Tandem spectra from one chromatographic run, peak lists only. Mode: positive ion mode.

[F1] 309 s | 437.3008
107.086 (0.049)
121.039 (0.071)
123.053 (0.045)
135.119 (0.051)
139.050 (0.427)
140.055 (0.045)
141.065 (0.073)
147.117 (0.043)
149.059 (0.046)
204.177 (0.057)
267.207 (0.046)
276.197 (0.058)
317.187 (0.053)
400.324 (0.062)
417.277 (0.064)
418.333 (0.234)
419.334 (0.061)
420.345 (0.106)
434.326 (0.090)
435.273 (1.000)
435.326 (0.088)
437.301 (0.193)

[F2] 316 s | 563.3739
125.096 (0.010)
154.122 (0.009)
163.113 (0.008)
171.102 (0.010)
172.133 (0.022)
180.101 (0.010)
189.113 (0.016)
227.127 (0.014)
245.138 (0.010)
273.157 (0.011)
291.170 (0.022)
301.157 (0.008)
363.217 (0.011)
419.237 (0.009)
421.251 (0.008)
447.271 (0.021)
503.303 (0.008)
505.315 (0.013)
547.366 (0.008)
560.340 (0.021)
561.342 (0.185)
563.374 (1.000)

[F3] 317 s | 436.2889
121.040 (0.165)
125.096 (0.057)
139.050 (1.000)
140.054 (0.063)
417.275 (0.085)
436.289 (0.125)

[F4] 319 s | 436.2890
121.040 (0.126)
125.097 (0.114)
127.111 (0.041)
136.062 (0.054)
139.050 (1.000)
140.053 (0.049)
381.312 (0.048)
417.275 (0.079)
418.333 (0.078)
433.257 (0.074)
434.261 (0.044)
434.324 (0.100)
436.292 (0.141)

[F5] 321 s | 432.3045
83.085 (0.047)
121.040 (0.140)
136.062 (0.087)
137.046 (0.084)
139.050 (1.000)
417.274 (0.086)

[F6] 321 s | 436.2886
83.086 (0.046)
121.040 (0.153)
139.050 (1.000)
140.053 (0.066)
417.274 (0.062)
436.288 (0.120)

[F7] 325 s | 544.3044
162.113 (1.000)
163.116 (0.094)
383.200 (0.048)
485.232 (0.102)

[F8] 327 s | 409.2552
95.085 (0.039)
107.086 (0.023)
109.100 (0.021)
121.099 (0.019)
133.100 (0.038)
135.081 (0.023)
147.119 (0.022)
149.061 (0.020)
151.037 (0.030)
163.111 (0.020)
195.120 (0.018)
269.136 (0.039)
351.164 (0.033)
353.199 (0.027)
389.319 (0.025)
390.313 (0.021)
391.248 (0.025)
394.276 (0.021)
407.205 (0.045)
407.237 (0.072)
407.323 (0.021)
409.256 (1.000)

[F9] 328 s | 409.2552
93.071 (0.055)
109.102 (0.037)
123.080 (0.048)
133.065 (0.036)
133.086 (0.032)
133.101 (0.053)
135.079 (0.040)
147.115 (0.043)
185.128 (0.030)
195.122 (0.034)
249.148 (0.040)
269.135 (0.055)
347.227 (0.033)
351.169 (0.042)
367.165 (0.044)
369.165 (0.036)
391.329 (0.041)
406.270 (0.032)
407.203 (0.115)
407.243 (0.140)
407.332 (0.076)
409.254 (1.000)

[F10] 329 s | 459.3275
107.086 (0.021)
109.101 (0.025)
125.099 (0.017)
133.100 (0.023)
135.117 (0.020)
138.129 (0.017)
149.061 (0.022)
155.106 (0.017)
166.085 (0.016)
168.068 (0.016)
244.207 (0.017)
246.142 (0.018)
290.212 (0.034)
296.257 (0.016)
440.280 (0.040)
442.294 (0.015)
456.265 (0.016)
456.305 (0.042)
456.360 (0.029)
457.266 (0.063)
457.312 (0.118)
459.327 (1.000)

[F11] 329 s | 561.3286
97.100 (0.155)
125.095 (0.341)
153.092 (0.142)
157.085 (0.151)
171.102 (0.193)
189.111 (0.370)
213.112 (0.299)
227.128 (0.431)
231.123 (0.212)
245.139 (0.409)
369.224 (0.201)
373.226 (0.284)
374.222 (0.143)
401.214 (0.194)
421.254 (0.176)
445.254 (0.183)
447.270 (0.215)
505.316 (0.227)
543.318 (0.274)
558.333 (0.248)
558.382 (0.242)
559.323 (1.000)

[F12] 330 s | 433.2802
81.070 (0.079)
95.084 (0.068)
107.084 (0.090)
109.101 (0.072)
131.082 (0.061)
133.065 (0.187)
133.103 (0.081)
135.081 (0.058)
137.046 (1.000)
138.049 (0.086)
139.048 (0.084)
145.101 (0.072)
147.119 (0.090)
149.096 (0.076)
159.116 (0.062)
173.132 (0.068)
414.296 (0.063)
415.271 (0.137)
430.281 (0.106)
431.204 (0.078)
431.246 (0.251)
431.286 (0.161)

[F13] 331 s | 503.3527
89.059 (0.010)
107.085 (0.014)
109.102 (0.015)
123.083 (0.011)
125.096 (0.013)
133.101 (0.019)
135.115 (0.011)
147.118 (0.013)
149.060 (0.013)
149.094 (0.011)
161.134 (0.011)
188.070 (0.010)
193.124 (0.010)
345.204 (0.010)
485.328 (0.011)
500.259 (0.012)
500.301 (0.014)
500.337 (0.016)
500.374 (0.016)
501.285 (0.090)
501.333 (0.105)
503.354 (1.000)

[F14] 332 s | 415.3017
81.070 (0.019)
105.070 (0.018)
109.100 (0.021)
111.079 (0.014)
119.085 (0.021)
125.096 (0.017)
133.066 (0.014)
133.101 (0.014)
135.116 (0.029)
145.102 (0.028)
147.116 (0.037)
149.132 (0.020)
161.095 (0.014)
161.133 (0.021)
199.148 (0.014)
209.153 (0.014)
357.279 (0.044)
381.314 (0.025)
397.296 (0.019)
413.194 (0.016)
413.278 (0.140)
415.302 (1.000)

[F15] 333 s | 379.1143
81.070 (0.053)
95.085 (0.080)
105.069 (0.043)
109.101 (0.066)
119.084 (0.041)
127.111 (0.034)
133.100 (0.072)
145.099 (0.052)
147.079 (0.034)
147.117 (0.092)
161.133 (0.042)
162.137 (0.036)
169.102 (0.036)
209.119 (0.038)
340.282 (0.047)
358.288 (0.069)
359.302 (0.034)
360.283 (0.038)
377.227 (0.129)
377.271 (0.053)
377.315 (0.154)
379.115 (1.000)

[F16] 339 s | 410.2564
95.085 (0.223)
107.086 (0.242)
119.084 (0.240)
145.101 (0.478)
147.118 (0.316)
149.096 (0.287)
151.111 (0.191)
161.131 (0.245)
199.149 (0.181)
215.178 (0.341)
261.109 (0.323)
309.258 (1.000)
325.252 (0.253)
326.252 (0.237)
337.251 (0.194)
355.259 (0.788)
356.262 (0.241)
372.262 (0.287)
373.269 (0.224)
407.239 (0.257)
408.238 (0.262)
408.275 (0.195)

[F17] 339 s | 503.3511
121.101 (0.011)
125.097 (0.012)
145.102 (0.011)
147.078 (0.012)
147.116 (0.012)
149.095 (0.012)
153.091 (0.013)
263.078 (0.012)
277.217 (0.011)
317.173 (0.061)
345.208 (0.013)
425.184 (0.014)
426.298 (0.016)
444.308 (0.143)
445.231 (0.013)
445.310 (0.038)
446.323 (0.014)
500.184 (0.016)
500.340 (0.016)
501.285 (0.080)
501.337 (0.177)
503.353 (1.000)

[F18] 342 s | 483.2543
125.096 (0.064)
149.095 (0.035)
171.102 (0.021)
211.094 (0.061)
239.124 (0.202)
240.127 (0.022)
245.135 (0.036)
267.119 (0.080)
273.169 (0.027)
295.150 (0.111)
299.139 (0.113)
343.128 (0.063)
408.191 (0.058)
409.193 (0.024)
422.204 (0.024)
423.216 (0.022)
464.341 (0.058)
467.202 (0.247)
468.205 (0.070)
480.296 (0.031)
481.280 (0.067)
483.254 (1.000)

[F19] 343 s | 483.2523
125.096 (0.068)
149.058 (0.093)
149.095 (0.131)
162.112 (0.161)
239.125 (0.143)
259.132 (0.278)
267.117 (0.065)
299.138 (0.192)
303.157 (0.112)
343.127 (0.119)
408.190 (0.160)
422.206 (0.061)
464.339 (0.139)
467.203 (0.532)
468.203 (0.138)
480.289 (0.064)
480.378 (0.098)
481.242 (0.100)
481.286 (0.114)
481.315 (0.135)
481.390 (0.083)
483.253 (1.000)

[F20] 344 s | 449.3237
95.086 (0.254)
107.086 (0.252)
119.086 (0.290)
135.117 (0.305)
143.087 (0.259)
147.117 (0.265)
159.115 (0.308)
161.132 (0.250)
213.161 (0.259)
268.261 (1.000)
376.192 (0.749)
395.292 (0.847)
396.298 (0.526)
411.287 (0.693)
413.302 (0.625)
414.307 (0.302)
430.330 (0.533)
431.337 (0.267)
446.272 (0.276)
446.322 (0.605)
447.269 (0.689)
447.326 (0.347)

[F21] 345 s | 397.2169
93.071 (0.060)
95.086 (0.077)
135.078 (0.052)
145.100 (0.081)
155.104 (0.050)
161.130 (0.051)
163.078 (0.045)
197.076 (0.108)
201.148 (0.055)
245.070 (0.055)
335.186 (0.067)
351.183 (0.051)
353.202 (0.112)
369.187 (0.059)
371.209 (0.078)
372.203 (0.054)
395.111 (0.130)
395.148 (0.072)
395.208 (0.110)
395.237 (0.156)
395.319 (0.065)
397.218 (1.000)

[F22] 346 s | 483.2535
93.070 (0.010)
149.095 (0.023)
165.091 (0.011)
225.109 (0.010)
239.122 (0.020)
295.150 (0.012)
299.137 (0.047)
300.143 (0.010)
301.153 (0.015)
343.127 (0.025)
394.174 (0.008)
407.184 (0.009)
408.190 (0.037)
409.190 (0.009)
422.203 (0.012)
423.208 (0.009)
467.203 (0.110)
468.210 (0.025)
480.295 (0.009)
481.268 (0.023)
481.309 (0.021)
483.253 (1.000)

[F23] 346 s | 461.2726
97.101 (0.131)
107.085 (0.099)
125.095 (0.316)
126.098 (0.041)
135.080 (0.050)
139.049 (0.054)
143.107 (0.040)
153.090 (0.085)
171.100 (0.121)
189.111 (0.187)
217.142 (0.054)
227.127 (0.472)
228.128 (0.066)
245.136 (0.161)
273.168 (0.100)
443.260 (0.095)
444.266 (0.047)
458.317 (0.071)
459.326 (1.000)

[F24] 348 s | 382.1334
95.086 (0.115)
105.071 (0.099)
109.098 (0.106)
119.086 (0.121)
121.100 (0.097)
123.053 (0.098)
135.081 (0.083)
137.095 (0.083)
149.059 (0.083)
176.995 (0.181)
195.004 (0.163)
213.036 (0.397)
243.099 (0.094)
259.092 (0.177)
293.212 (0.145)
335.144 (0.130)
361.319 (0.197)
379.280 (0.144)
379.329 (1.000)
380.282 (0.129)
380.334 (0.355)
382.132 (0.661)

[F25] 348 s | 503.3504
109.102 (0.015)
177.088 (0.014)
420.307 (0.029)
486.335 (0.015)
500.297 (0.018)
500.336 (0.035)
501.337 (0.353)
503.351 (1.000)

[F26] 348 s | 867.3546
305.189 (0.039)
306.191 (0.012)
335.217 (0.012)
365.208 (0.047)
366.216 (0.014)
381.126 (0.012)
425.233 (0.022)
447.211 (0.011)
507.231 (0.015)
567.249 (0.018)
627.270 (0.024)
687.295 (0.043)
688.299 (0.014)
747.314 (0.076)
748.327 (0.029)
807.335 (0.239)
808.338 (0.106)
809.342 (0.029)
864.521 (0.013)
865.462 (0.018)
865.554 (0.017)
867.356 (1.000)

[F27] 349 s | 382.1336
99.079 (0.173)
107.082 (0.179)
119.082 (0.240)
131.085 (0.240)
133.100 (0.155)
147.118 (0.198)
151.112 (0.141)
157.100 (0.164)
159.116 (0.220)
161.130 (0.183)
189.163 (0.194)
213.036 (0.182)
259.094 (0.145)
293.212 (0.189)
314.187 (0.148)
361.317 (0.196)
364.237 (0.210)
379.268 (0.218)
379.331 (0.866)
380.242 (0.245)
380.331 (0.351)
382.133 (1.000)

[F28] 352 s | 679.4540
162.113 (0.016)
211.206 (0.011)
249.184 (0.013)
335.217 (0.038)
336.222 (0.011)
337.232 (0.011)
351.214 (0.009)
357.275 (0.032)
358.282 (0.010)
365.131 (0.018)
365.192 (0.020)
365.229 (0.017)
367.206 (0.130)
368.209 (0.021)
369.260 (0.011)
381.131 (0.011)
415.280 (0.074)
416.281 (0.015)
433.294 (0.015)
676.411 (0.014)
677.438 (0.102)
679.455 (1.000)

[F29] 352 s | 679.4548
162.112 (0.012)
211.203 (0.010)
333.198 (0.008)
335.218 (0.046)
336.221 (0.010)
337.231 (0.016)
351.206 (0.009)
357.276 (0.017)
365.135 (0.010)
365.192 (0.015)
365.227 (0.017)
367.206 (0.120)
368.210 (0.020)
369.262 (0.012)
381.126 (0.008)
415.279 (0.050)
416.284 (0.008)
433.291 (0.015)
662.480 (0.010)
676.397 (0.013)
677.438 (0.077)
679.455 (1.000)

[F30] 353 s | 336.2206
93.068 (0.157)
125.095 (0.144)
130.065 (0.228)
145.102 (0.257)
164.105 (0.230)
176.073 (0.179)
179.068 (0.176)
277.261 (0.289)
294.241 (0.212)
318.246 (0.167)
319.241 (0.155)
334.208 (0.339)
336.221 (1.000)

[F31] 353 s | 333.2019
105.033 (0.269)
149.059 (1.000)
150.062 (0.128)

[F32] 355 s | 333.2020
105.033 (0.351)
149.059 (1.000)
150.062 (0.117)
197.011 (0.060)
215.021 (0.089)

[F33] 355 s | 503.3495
105.032 (0.184)
121.098 (0.043)
125.096 (0.051)
135.115 (0.033)
147.116 (0.032)
149.058 (0.206)
150.061 (0.030)
189.110 (0.028)
215.023 (0.042)
285.024 (0.036)
287.022 (0.047)
334.093 (0.244)
335.266 (0.064)
371.079 (0.038)
420.312 (0.042)
428.314 (0.034)
446.325 (0.059)
475.106 (0.040)
484.309 (0.027)
500.338 (0.045)
501.333 (0.559)
503.350 (1.000)

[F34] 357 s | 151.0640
77.038 (0.254)
95.048 (0.307)
105.034 (1.000)
106.037 (0.145)
149.059 (0.175)

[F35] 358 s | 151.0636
77.038 (0.247)
95.048 (0.319)
105.034 (1.000)
106.037 (0.143)
149.059 (0.163)

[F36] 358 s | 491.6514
105.033 (0.422)
149.059 (0.675)
150.062 (0.066)
179.000 (0.048)
197.011 (0.074)
215.021 (0.123)
267.052 (0.067)
285.062 (0.100)
334.094 (1.000)
335.097 (0.133)
371.077 (0.142)
389.088 (0.096)
475.103 (0.333)
476.107 (0.090)

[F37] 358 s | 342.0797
95.049 (0.049)
105.033 (1.000)
106.036 (0.080)
149.059 (0.623)
150.062 (0.074)
150.983 (0.171)
168.994 (0.064)
195.009 (0.078)
212.983 (0.117)
214.983 (0.045)
230.994 (0.052)
238.998 (0.126)
265.001 (0.064)
283.024 (0.140)

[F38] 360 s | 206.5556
77.038 (0.073)
91.054 (0.050)
95.049 (0.155)
105.033 (1.000)
106.038 (0.123)
117.001 (0.130)
150.983 (0.135)
160.990 (0.155)
179.002 (0.441)
197.011 (0.896)

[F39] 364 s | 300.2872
79.054 (0.052)
81.069 (0.090)
82.065 (0.042)
83.084 (0.058)
93.068 (0.059)
95.084 (0.088)
96.081 (0.040)
97.102 (0.046)
109.099 (0.042)
252.266 (0.444)
253.270 (0.064)
264.266 (0.380)
265.269 (0.073)
282.277 (1.000)
283.280 (0.192)

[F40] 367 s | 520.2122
105.033 (0.103)
149.058 (1.000)
150.062 (0.101)
184.071 (0.264)
193.084 (0.073)
337.127 (0.047)

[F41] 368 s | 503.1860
105.032 (0.145)
149.058 (1.000)
150.061 (0.120)
193.084 (0.042)
501.334 (0.076)

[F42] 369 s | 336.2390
69.071 (0.288)
81.070 (0.448)
83.087 (0.275)
93.068 (0.332)
95.084 (0.539)
97.100 (0.391)
109.099 (0.489)
119.085 (0.312)
123.115 (0.371)
133.099 (0.352)
137.093 (0.264)
137.127 (0.269)
149.059 (0.290)
213.075 (0.258)
217.072 (0.329)
229.071 (0.574)
231.089 (0.417)
243.093 (0.339)
247.085 (1.000)
261.098 (0.312)
319.192 (0.492)
325.202 (0.489)

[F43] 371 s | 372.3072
85.028 (1.000)
86.031 (0.044)
109.099 (0.041)
133.100 (0.050)
144.100 (0.158)
145.101 (0.049)
149.095 (0.078)
211.202 (0.091)
313.232 (0.176)
372.308 (0.623)

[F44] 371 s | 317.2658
69.071 (0.056)
79.053 (0.056)
81.070 (0.180)
83.085 (0.119)
93.069 (0.111)
95.084 (0.206)
105.033 (0.340)
107.084 (0.061)
109.100 (0.147)
119.083 (0.056)
121.101 (0.084)
123.117 (0.083)
133.099 (0.142)
135.115 (0.071)
137.131 (0.066)
141.126 (0.137)
147.116 (0.059)
149.058 (1.000)
150.062 (0.086)
155.145 (0.091)
161.130 (0.059)
245.227 (0.050)

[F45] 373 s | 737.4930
184.072 (0.013)
189.109 (0.012)
227.129 (0.012)
302.307 (0.009)
303.162 (0.011)
337.231 (0.024)
365.223 (0.009)
381.248 (0.011)
391.240 (0.021)
393.262 (0.012)
395.271 (0.014)
421.247 (0.016)
423.232 (0.035)
425.247 (0.020)
674.292 (0.015)
734.309 (0.055)
734.420 (0.022)
734.459 (0.031)
735.321 (0.022)
735.426 (0.051)
735.470 (0.059)
737.493 (1.000)

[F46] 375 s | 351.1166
91.054 (0.044)
107.085 (0.045)
135.115 (0.070)
147.117 (0.048)
151.073 (0.039)
151.110 (0.073)
165.089 (0.139)
221.151 (0.039)
223.131 (0.038)
235.130 (0.054)
247.083 (0.107)
311.180 (0.051)
349.191 (0.043)
351.117 (1.000)

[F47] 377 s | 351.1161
91.054 (0.024)
93.069 (0.031)
107.084 (0.040)
119.085 (0.029)
135.118 (0.019)
149.061 (0.018)
151.111 (0.024)
165.090 (0.113)
166.089 (0.019)
215.052 (0.023)
229.073 (0.020)
239.124 (0.025)
247.084 (0.022)
311.185 (0.073)
329.200 (0.054)
349.162 (0.020)
351.116 (1.000)

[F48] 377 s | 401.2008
95.085 (0.017)
105.031 (0.039)
107.086 (0.017)
109.100 (0.024)
120.064 (0.028)
121.100 (0.020)
133.100 (0.017)
149.058 (0.040)
175.109 (0.027)
247.080 (0.019)
271.069 (0.041)
289.077 (0.062)
311.185 (0.044)
329.196 (0.016)
345.139 (0.380)
346.142 (0.051)
399.266 (0.024)
399.305 (0.016)
401.202 (1.000)

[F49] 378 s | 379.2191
175.013 (1.000)
176.016 (0.098)
193.024 (0.187)
249.086 (0.066)
377.228 (0.058)

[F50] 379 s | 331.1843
81.070 (0.051)
91.055 (0.072)
105.032 (0.363)
106.037 (0.051)
109.102 (0.046)
119.048 (0.702)
149.058 (1.000)
149.095 (0.048)
150.060 (0.138)
153.088 (0.050)
163.074 (0.768)
163.147 (0.054)
164.079 (0.060)
217.067 (0.056)
311.185 (0.116)
329.201 (0.075)
331.183 (0.935)

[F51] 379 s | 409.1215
84.080 (0.084)
109.100 (0.077)
119.081 (0.068)
121.100 (0.085)
129.101 (0.077)
130.086 (0.172)
135.113 (0.073)
137.096 (0.073)
143.082 (0.053)
147.111 (0.056)
151.069 (0.070)
167.081 (0.051)
238.178 (0.053)
274.178 (0.055)
275.180 (0.050)
387.142 (0.053)
405.156 (0.141)
407.158 (0.063)
407.240 (0.067)
407.276 (0.107)
407.324 (0.054)
409.120 (1.000)

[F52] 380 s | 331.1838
105.030 (0.157)
119.048 (0.062)
149.057 (0.575)
163.073 (0.092)
175.151 (0.052)
193.116 (0.052)
311.186 (0.057)
329.164 (0.062)
329.212 (0.069)
331.184 (1.000)

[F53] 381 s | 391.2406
107.083 (0.043)
121.102 (0.066)
139.047 (0.062)
159.120 (0.037)
163.074 (0.036)
163.108 (0.043)
227.050 (0.036)
263.072 (0.036)
311.183 (0.069)
329.195 (0.045)
347.224 (0.038)
369.144 (0.056)
373.224 (0.039)
387.132 (0.038)
391.240 (1.000)

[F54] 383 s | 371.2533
97.064 (0.154)
107.084 (0.125)
109.064 (0.098)
119.082 (0.128)
133.100 (0.148)
135.116 (0.339)
147.116 (0.189)
149.094 (0.105)
151.112 (0.093)
161.096 (0.235)
163.108 (0.154)
173.130 (0.105)
175.111 (0.262)
175.146 (0.183)
177.125 (0.118)
199.148 (0.120)
217.156 (0.182)
235.167 (0.713)
236.171 (0.104)
335.232 (0.144)
353.240 (0.181)
371.255 (1.000)

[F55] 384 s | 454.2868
95.085 (0.048)
98.983 (0.078)
109.100 (0.055)
147.114 (0.049)
155.008 (0.166)
173.019 (0.064)
282.276 (0.242)
283.282 (0.047)
313.270 (1.000)
314.273 (0.232)
451.225 (0.081)
451.345 (0.052)
452.232 (0.057)

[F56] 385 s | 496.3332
86.095 (0.055)
104.106 (0.247)
124.998 (0.071)
184.071 (1.000)
185.074 (0.060)
313.270 (0.049)
496.333 (0.180)

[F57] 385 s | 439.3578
70.064 (0.039)
95.086 (0.044)
112.085 (0.088)
114.101 (0.034)
115.086 (0.045)
116.069 (0.178)
121.098 (0.040)
130.095 (0.034)
133.099 (0.023)
135.115 (0.037)
158.091 (0.354)
159.091 (0.024)
175.117 (0.279)
380.313 (0.158)
381.313 (0.037)
422.333 (0.076)
423.339 (0.054)
436.314 (0.033)
437.248 (0.026)
437.287 (0.045)
437.362 (0.024)
439.358 (1.000)

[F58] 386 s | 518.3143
86.096 (0.046)
104.105 (0.341)
146.980 (0.239)
149.059 (0.080)
313.269 (0.202)
314.273 (0.041)
459.243 (1.000)
460.247 (0.292)
515.293 (0.051)
515.360 (0.132)
516.328 (0.147)
518.314 (0.281)

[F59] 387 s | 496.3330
86.096 (0.055)
104.106 (0.259)
124.998 (0.072)
184.071 (1.000)
185.074 (0.062)
313.269 (0.046)
496.333 (0.167)

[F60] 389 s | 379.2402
81.069 (0.061)
133.098 (0.060)
145.099 (0.054)
263.202 (0.055)
317.169 (0.097)
335.183 (0.217)
336.189 (0.057)
339.183 (0.064)
353.199 (0.083)
357.184 (0.055)
377.234 (0.065)
377.315 (0.063)
379.241 (1.000)

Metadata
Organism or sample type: Homo sapiens
Acquired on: impact
Method: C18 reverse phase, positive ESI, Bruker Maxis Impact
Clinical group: type 1 diabetes
Extract: methanol-water (1:1)
Material: feces
Dataset: SEED Grants - - Fecal
